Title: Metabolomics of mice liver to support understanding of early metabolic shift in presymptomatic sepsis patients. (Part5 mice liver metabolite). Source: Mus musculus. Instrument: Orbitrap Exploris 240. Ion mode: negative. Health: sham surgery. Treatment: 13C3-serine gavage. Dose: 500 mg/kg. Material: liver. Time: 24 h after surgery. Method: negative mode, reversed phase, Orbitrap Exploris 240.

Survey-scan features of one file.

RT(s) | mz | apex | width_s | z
489 | 530.792 | 4.5e4 | 42 | -
489 | 803.564 | 7.3e4 | 52 | -
490 | 464.803 | 4.5e4 | 72 | -
491 | 224.909 | 5.1e4 | 55 | -
491 | 289.895 | 4.9e4 | 36 | -
491 | 754.740 | 6.1e4 | 41 | -
492 | 452.923 | 5.0e4 | 41 | -
492 | 141.913 | 4.4e4 | 62 | -
493 | 453.787 | 5.7e4 | 60 | -
493 | 242.082 | 6.4e4 | 3 | -
493 | 375.843 | 5.2e4 | 68 | -
493 | 231.871 | 4.7e4 | 60 | -
494 | 194.082 | 2.8e5 | 3 | -
494 | 310.931 | 1.0e5 | 64 | -
494 | 524.775 | 5.2e4 | 46 | -
494 | 826.561 | 4.8e4 | 66 | -
495 | 102.934 | 6.8e4 | 5 | -
495 | 229.874 | 9.0e4 | 58 | -
495 | 271.893 | 7.1e4 | 45 | -
496 | 219.950 | 8.8e4 | 12 | -
496 | 200.859 | 5.7e4 | 13 | -
496 | 183.856 | 5.1e4 | 22 | -
496 | 269.877 | 5.1e4 | 7 | -
496 | 127.942 | 4.4e4 | 11 | -
497 | 470.979 | 1.8e5 | 3 | -
497 | 456.006 | 1.1e5 | 3 | -
497 | 525.988 | 8.7e4 | 3 | -
497 | 530.867 | 7.7e4 | 30 | -
497 | 155.897 | 5.5e4 | 40 | -
497 | 327.831 | 5.0e4 | 34 | -
497 | 149.887 | 2.0e5 | 61 | -
497 | 128.878 | 1.6e5 | 45 | -
497 | 185.845 | 1.5e5 | 51 | -
497 | 195.874 | 9.4e4 | 39 | -
497 | 396.891 | 8.4e4 | 79 | -
497 | 102.934 | 7.3e4 | 7 | -
497 | 206.855 | 6.1e4 | 29 | -
497 | 514.894 | 5.5e4 | 48 | -
497 | 172.894 | 5.3e4 | 55 | -
497 | 318.798 | 4.8e4 | 60 | -
